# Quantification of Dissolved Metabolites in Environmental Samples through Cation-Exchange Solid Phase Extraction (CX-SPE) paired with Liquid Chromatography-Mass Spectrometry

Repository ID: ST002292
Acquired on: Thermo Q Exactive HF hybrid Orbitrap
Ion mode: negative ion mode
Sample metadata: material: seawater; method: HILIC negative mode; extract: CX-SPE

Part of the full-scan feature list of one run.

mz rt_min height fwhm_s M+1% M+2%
215.997 11.36 8.7e4 13 - -
146.035 11.38 1.4e5 10 - -
373.024 11.38 1.3e5 17 - -
210.078 11.38 8.8e4 10 - -
237.090 11.38 6.4e4 35 - -
212.132 11.38 6.3e4 32 - -
200.057 11.38 6.1e4 37 - -
205.073 11.38 6.0e4 14 - -
142.040 11.38 5.9e4 14 - -
141.066 11.38 4.9e4 5 - -
146.054 11.38 4.8e4 13 - -
164.035 11.38 4.6e4 12 - -
117.045 11.38 4.4e4 17 - -
115.029 11.38 4.1e4 21 - -
215.093 11.38 4.0e4 9 - -
257.013 11.39 2.2e5 10 - -
66.009 11.39 1.8e5 11 - -
227.105 11.39 9.1e4 16 - -
341.109 11.39 7.2e4 16 - -
162.030 11.39 5.0e4 11 - -
128.002 11.39 4.8e4 8 - -
233.155 11.39 3.9e4 119 - -
61.027 11.41 8.5e4 9 - -
339.905 11.41 7.2e4 22 - -
61.004 11.43 7.4e4 13 - -
228.089 11.44 9.5e4 15 - -
156.951 11.44 8.9e4 17 - -
196.001 11.44 7.8e4 17 - -
199.062 11.44 5.8e4 7 - -
329.125 11.44 5.5e4 18 - -
151.062 11.44 5.1e4 22 - -
182.047 11.44 4.3e4 12 - -
178.062 11.44 4.0e4 22 - -
194.906 11.46 2.9e5 25 - -
209.934 11.46 1.3e5 12 - -
216.922 11.46 1.2e5 19 - -
294.889 11.46 1.1e5 13 - -
268.902 11.46 1.0e5 10 - -
191.056 11.46 9.5e4 22 - -
272.884 11.46 6.4e4 21 - -
94.740 11.46 6.1e4 17 - -
78.918 11.46 5.2e4 12 - -
195.906 11.46 4.3e4 32 - -
116.962 11.46 4.3e4 11 - -
61.001 11.47 2.5e5 6 - -
370.870 11.47 2.3e5 9 31 30
313.932 11.47 2.1e5 14 - -
311.902 11.47 1.9e5 12 - -
134.972 11.47 1.8e5 13 - -
293.892 11.47 1.7e5 11 - -
364.890 11.47 1.6e5 11 - -
136.936 11.47 1.6e5 15 - -
61.017 11.47 1.2e5 11 - -
267.073 11.47 9.5e4 22 - -
61.027 11.47 8.2e4 45 - -
350.045 11.47 6.8e4 17 - -
274.881 11.47 5.8e4 14 - -
270.899 11.47 4.9e4 11 - -
377.086 11.47 4.5e4 17 - -
442.867 11.47 4.4e4 7 - -
114.935 11.49 1.1e5 10 - -
366.887 11.49 1.0e5 14 - -
245.013 11.49 8.7e4 9 - -
61.998 11.49 8.7e4 16 - -
128.034 11.49 7.3e4 95 - -
203.056 11.49 6.6e4 31 - -
195.939 11.49 6.0e4 21 - -
235.921 11.49 5.8e4 9 - -
162.078 11.49 5.4e4 10 - -
152.035 11.49 4.3e4 16 - -
126.904 11.49 3.9e4 9 - -
235.954 11.51 2.2e5 19 - -
138.019 11.51 1.9e5 169 - -
312.899 11.51 1.7e5 9 - -
287.912 11.51 1.1e5 12 - -
196.054 11.51 8.4e4 24 - -
218.963 11.51 8.1e4 15 - -
176.929 11.51 6.3e4 18 - -
258.922 11.51 5.8e4 25 - -
354.867 11.51 5.8e4 15 - -
211.931 11.51 5.6e4 12 - -
97.983 11.51 5.1e4 11 - -
289.909 11.51 4.7e4 13 - -
139.032 11.51 4.6e4 10 - -
115.075 11.52 1.6e5 227 - -
234.933 11.52 1.2e5 49 - -
94.996 11.52 1.2e5 18 - -
78.973 11.52 1.1e5 18 - -
94.740 11.52 7.0e4 7 - -
256.915 11.52 6.9e4 28 - -
199.007 11.52 6.8e4 12 - -
95.220 11.52 6.6e4 12 - -
332.885 11.52 6.5e4 18 - -
346.880 11.52 6.0e4 10 - -
366.036 11.52 5.3e4 6 - -
195.992 11.52 4.5e4 5 - -
61.116 11.54 2.2e5 13 - -
173.045 11.54 1.7e5 29 - -
140.985 11.54 1.0e5 14 - -
157.011 11.54 5.5e4 31 - -
254.907 11.54 5.2e4 7 - -
124.001 11.54 5.1e4 48 - -
120.019 11.54 4.8e4 28 - -
176.082 11.54 4.1e4 9 - -
94.997 11.55 1.1e5 12 - -
108.995 11.55 8.1e4 16 - -
173.035 11.55 4.4e4 95 - -
101.035 11.60 5.9e4 26 - -
227.108 11.60 5.3e4 16 - -
171.102 11.60 3.9e4 15 - -
155.059 11.63 4.9e4 13 - -
90.970 11.67 7.6e4 71 - -
230.105 11.68 4.1e4 28 - -
168.058 11.70 4.9e4 10 - -
257.939 11.70 4.4e4 21 - -
117.928 11.70 4.3e4 26 - -
203.997 11.72 5.8e4 8 - -
406.869 11.72 5.3e4 52 - -
138.941 11.73 4.2e4 17 - -
156.056 11.80 5.9e4 16 - -
93.008 11.82 1.2e5 7 - -
173.083 11.82 1.1e5 28 - -
160.051 11.82 1.1e5 7 - -
119.024 11.82 8.7e4 6 - -
160.062 11.82 7.5e4 4 - -
191.094 11.82 7.0e4 13 - -
119.061 11.82 6.7e4 24 - -
174.067 11.82 5.7e4 6 - -
94.004 11.82 5.5e4 16 - -
112.039 11.82 5.3e4 17 - -
193.073 11.82 5.2e4 30 - -
104.024 11.82 5.0e4 10 - -
176.082 11.82 4.5e4 13 - -
237.090 11.82 4.4e4 13 - -
135.030 11.82 4.1e4 4 - -
215.068 11.82 4.1e4 9 - -
243.100 11.82 4.0e4 12 - -
200.057 11.82 4.0e4 38 - -
137.046 11.82 4.0e4 9 - -
161.045 11.83 1.9e5 44 - -
101.060 11.83 1.8e5 638 - -
146.045 11.83 1.8e5 15 - -
195.030 11.83 9.1e4 12 - -
339.201 11.83 5.0e4 18 - -
203.093 11.83 4.9e4 18 - -
121.059 11.83 3.9e4 4 - -
154.087 11.85 4.4e4 15 - -
119.946 11.88 7.1e4 55 - -
267.073 11.88 5.2e4 21 - -
145.983 11.88 5.1e4 47 - -
193.035 11.90 4.3e4 27 - -
100.003 11.91 5.4e4 81 - -
114.935 11.93 9.6e4 8 - -
164.035 11.93 4.2e4 90 - -
300.905 11.95 8.6e4 81 - -
61.036 11.95 7.7e4 25 - -
346.872 11.95 7.3e4 29 - -
348.870 11.95 5.5e4 20 - -
212.133 11.96 6.6e4 22 - -
196.063 11.96 5.3e4 12 - -
78.958 11.96 5.0e4 19 - -
82.960 11.98 4.6e4 11 - -
61.001 12.00 3.1e5 14 - -
207.992 12.01 1.2e5 13 - -
78.973 12.01 5.8e4 38 - -
120.994 12.01 4.4e4 9 - -
110.984 12.01 4.0e4 50 - -
341.110 12.03 1.1e5 34 - -
61.027 12.03 6.6e4 7 - -
110.071 12.04 4.3e4 50 - -
212.018 12.06 8.0e4 67 - -
94.962 12.06 5.4e4 40 - -
207.051 12.06 3.9e4 33 - -
132.029 12.08 1.8e5 18 - -
322.887 12.08 8.2e4 61 - -
189.040 12.08 7.6e4 80 - -
198.992 12.08 6.2e4 14 - -
114.935 12.09 9.7e4 8 - -
162.078 12.09 5.0e4 14 - -
227.107 12.09 5.0e4 25 - -
235.122 12.09 4.8e4 47 - -
329.125 12.09 4.8e4 42 - -
199.073 12.09 4.3e4 24 - -
250.037 12.11 6.3e4 76 - -
92.927 12.13 4.3e4 53 - -
74.961 12.14 4.1e4 19 - -
114.935 12.17 8.3e4 5 - -
184.020 12.17 8.2e4 14 - -
84.990 12.17 4.9e4 21 - -
169.051 12.17 4.0e4 25 - -
428.851 12.19 5.1e4 43 - -
560.877 12.19 4.0e4 10 - -
88.039 12.19 4.0e4 25 - -
137.024 12.21 5.4e4 19 - -
101.023 12.24 9.1e4 125 - -
199.018 12.26 1.5e5 11 - -
114.935 12.26 1.1e5 32 - -
101.980 12.26 4.3e4 52 - -
78.958 12.27 4.2e4 29 - -
137.940 12.29 2.0e5 80 - -
117.928 12.29 6.9e4 10 - -
135.067 12.29 6.6e4 22 - -
272.884 12.29 5.9e4 4 - -
61.027 12.30 7.1e4 14 - -
98.966 12.30 4.4e4 79 - -
210.079 12.32 9.2e4 14 - -
193.014 12.32 8.4e4 17 - -
151.062 12.32 5.7e4 5 - -
169.051 12.32 5.5e4 7 - -
176.082 12.32 4.7e4 23 - -
142.040 12.32 4.2e4 40 - -
89.013 12.34 7.7e4 14 - -
158.072 12.34 4.5e4 53 - -
74.961 12.34 4.1e4 23 - -
61.002 12.36 2.6e5 6 - -
159.029 12.36 1.1e5 20 - -
137.002 12.36 4.6e4 9 - -
149.024 12.36 4.4e4 12 - -
137.046 12.36 4.3e4 23 - -
125.899 12.37 8.1e4 66 - -
122.024 12.39 4.3e4 98 - -
84.027 12.40 4.4e4 54 - -
61.997 12.42 2.4e5 5 - -
80.974 12.42 3.9e4 22 - -
185.046 12.44 4.2e4 46 - -
135.030 12.44 4.1e4 32 - -
195.992 12.44 3.9e4 18 - -
166.014 12.47 6.6e4 12 - -
113.023 12.49 5.1e4 25 - -
242.997 12.52 7.9e4 13 - -
120.994 12.52 4.2e4 17 - -
61.017 12.54 6.7e4 13 - -
61.027 12.57 5.3e4 17 - -
227.002 12.57 3.9e4 13 - -
245.972 12.59 5.5e4 12 - -
136.051 12.60 3.0e5 76 - -
122.035 12.60 2.4e5 8 - -
107.024 12.60 2.1e5 7 - -
108.019 12.60 1.2e5 7 - -
160.062 12.60 5.5e4 7 - -
203.057 12.60 4.4e4 28 - -
104.024 12.60 4.3e4 43 - -
115.014 12.60 4.2e4 11 - -
126.030 12.60 3.9e4 7 - -
69.008 12.62 5.2e4 35 - -
243.100 12.62 4.6e4 21 - -
176.046 12.62 4.5e4 15 - -
146.054 12.62 4.2e4 14 - -
177.040 12.64 1.1e5 51 - -
381.204 12.64 4.5e4 16 - -
388.123 12.65 5.6e4 11 - -
139.937 12.65 4.4e4 130 - -
227.111 12.65 4.3e4 38 - -
237.090 12.65 4.2e4 30 - -
391.124 12.67 1.2e5 11 - -
481.096 12.67 8.3e4 11 - -
129.018 12.67 5.9e4 31 - -
375.132 12.69 2.9e5 12 - -
416.146 12.69 2.7e5 11 - -
397.114 12.69 8.8e4 11 - -
61.004 12.69 7.4e4 14 - -
399.155 12.69 6.3e4 12 - -
374.129 12.69 4.6e4 9 - -
202.018 12.70 9.3e4 21 - -
355.154 12.70 8.3e4 12 - -
61.998 12.70 7.0e4 25 - -
503.078 12.70 5.3e4 11 - -
226.994 12.70 4.6e4 22 - -
107.037 12.70 4.2e4 9 - -
339.201 12.72 4.2e4 50 - -
143.026 12.74 5.2e4 11 - -
194.906 12.75 3.0e5 5 - -
102.027 12.75 9.6e4 12 - -
134.894 12.75 7.0e4 4 - -
117.928 12.75 6.5e4 6 - -
195.906 12.75 5.1e4 10 - -
120.037 12.77 1.3e5 12 - -
141.000 12.80 1.5e5 93 - -
61.027 12.80 5.4e4 17 - -
170.009 12.80 5.1e4 13 - -
192.998 12.82 9.5e4 11 - -
232.991 12.82 4.3e4 10 - -
216.922 12.82 4.0e4 44 - -
91.021 12.83 1.3e5 827 - -
114.935 12.83 9.5e4 8 - -
175.024 12.85 1.0e5 41 - -
167.997 12.85 6.5e4 12 - -
298.963 12.85 4.2e4 10 - -
198.004 12.85 3.9e4 31 - -
162.078 12.88 4.1e4 29 - -
227.057 12.90 4.6e4 200 - -
114.935 12.93 1.0e5 18 - -
169.051 12.93 4.0e4 12 - -
61.027 12.95 6.6e4 19 - -
145.014 12.98 8.9e4 16 - -
182.009 12.98 5.4e4 22 - -
69.008 12.98 4.7e4 47 - -
61.116 13.00 1.9e5 26 - -
227.112 13.00 5.1e4 15 - -
191.019 13.00 4.5e4 28 - -
138.019 13.01 1.3e5 93 - -
381.204 13.01 4.3e4 20 - -
428.851 13.01 4.2e4 63 - -
139.006 13.03 1.4e5 30 - -
141.000 13.05 1.3e5 55 - -
180.926 13.05 5.9e4 91 - -
61.001 13.06 2.1e5 4 - -
116.959 13.06 6.7e4 79 - -
135.030 13.06 4.1e4 29 - -
94.004 13.08 4.9e4 21 - -
104.024 13.08 4.1e4 41 - -
137.940 13.12 2.2e5 97 - -
139.006 13.13 1.3e5 17 - -
286.891 13.13 5.1e4 91 - -
134.864 13.13 4.4e4 44 - -
334.897 13.15 2.2e5 93 - -
204.913 13.15 1.1e5 93 - -
216.992 13.15 9.9e4 13 - -
310.878 13.15 8.6e4 84 - -
377.984 13.15 7.7e4 25 - -
350.870 13.16 7.7e4 36 - -
196.063 13.18 5.4e4 39 - -
200.057 13.18 4.3e4 44 - -
199.074 13.18 3.9e4 11 - -
194.906 13.20 2.7e5 5 - -
117.928 13.20 5.1e4 8 - -
406.869 13.20 4.0e4 21 - -
146.965 13.22 2.0e5 157 - -
96.969 13.23 1.1e5 140 - -
212.019 13.23 6.7e4 43 - -
417.976 13.26 4.8e4 69 - -
506.833 13.26 4.4e4 44 - -
312.012 13.30 1.1e5 162 - -
178.934 13.30 4.1e4 92 - -
142.040 13.30 3.9e4 17 - -
114.935 13.33 1.2e5 21 - -
101.980 13.33 5.2e4 39 - -
176.082 13.33 4.4e4 11 - -
138.940 13.35 5.0e4 84 - -
61.036 13.35 4.7e4 12 - -
163.024 13.36 1.5e5 34 - -
115.003 13.38 1.9e5 30 - -
89.023 13.38 8.7e4 30 - -
125.899 13.40 8.6e4 60 - -
61.001 13.41 2.9e5 11 - -
96.987 13.43 4.6e4 103 - -
245.013 13.45 5.3e4 12 - -
181.014 13.46 2.4e5 16 - -
400.869 13.46 1.6e5 84 - -
216.981 13.46 7.3e4 10 - -
226.109 13.46 3.9e4 14 - -
144.975 13.48 1.8e5 166 - -
118.951 13.48 4.4e4 9 - -
61.027 13.50 6.2e4 25 - -
227.110 13.50 4.1e4 19 - -
139.006 13.51 1.2e5 18 - -
212.016 13.51 5.0e4 16 - -
292.892 13.51 4.0e4 24 - -
107.986 13.53 9.9e4 13 - -
114.019 13.58 1.0e5 26 - -
76.003 13.58 4.2e4 13 - -
61.116 13.59 1.3e5 23 - -
134.017 13.61 1.0e5 29 - -
114.935 13.61 1.0e5 13 - -
95.060 13.63 4.6e4 24 - -
74.961 13.63 4.3e4 72 - -
61.017 13.64 7.9e4 12 - -
152.986 13.66 1.7e5 14 - -
440.861 13.66 8.6e4 54 - -
212.019 13.66 6.5e4 17 - -
61.027 13.66 6.0e4 16 - -
122.035 13.69 2.3e5 9 - -
268.925 13.69 1.1e5 86 - -
138.030 13.69 5.5e4 19 - -
226.994 13.71 1.4e5 14 - -
215.002 13.74 1.0e5 13 - -
170.004 13.74 6.4e4 14 - -
164.035 13.74 3.9e4 18 - -
61.002 13.76 1.7e5 7 - -
246.898 13.81 4.5e4 14 - -
114.935 13.84 8.1e4 10 - -
78.958 13.84 4.8e4 110 - -
61.027 13.86 5.5e4 6 - -
121.029 13.87 1.8e5 462 - -
61.017 13.89 8.0e4 12 - -
281.052 13.89 7.1e4 20 - -
212.132 13.89 6.3e4 21 - -
117.928 13.89 4.4e4 7 - -
139.006 13.90 1.2e5 48 - -
125.035 13.90 1.1e5 41 - -
155.988 13.90 7.7e4 16 - -
193.073 13.90 4.9e4 14 - -
104.024 13.90 4.5e4 16 - -
94.040 13.90 4.1e4 22 - -
107.024 13.92 2.2e5 5 - -
99.988 13.92 1.8e5 18 - -
99.019 13.92 1.7e5 65 - -
108.019 13.92 1.6e5 5 - -
65.997 13.92 1.6e5 9 - -
138.977 13.92 1.4e5 17 - -
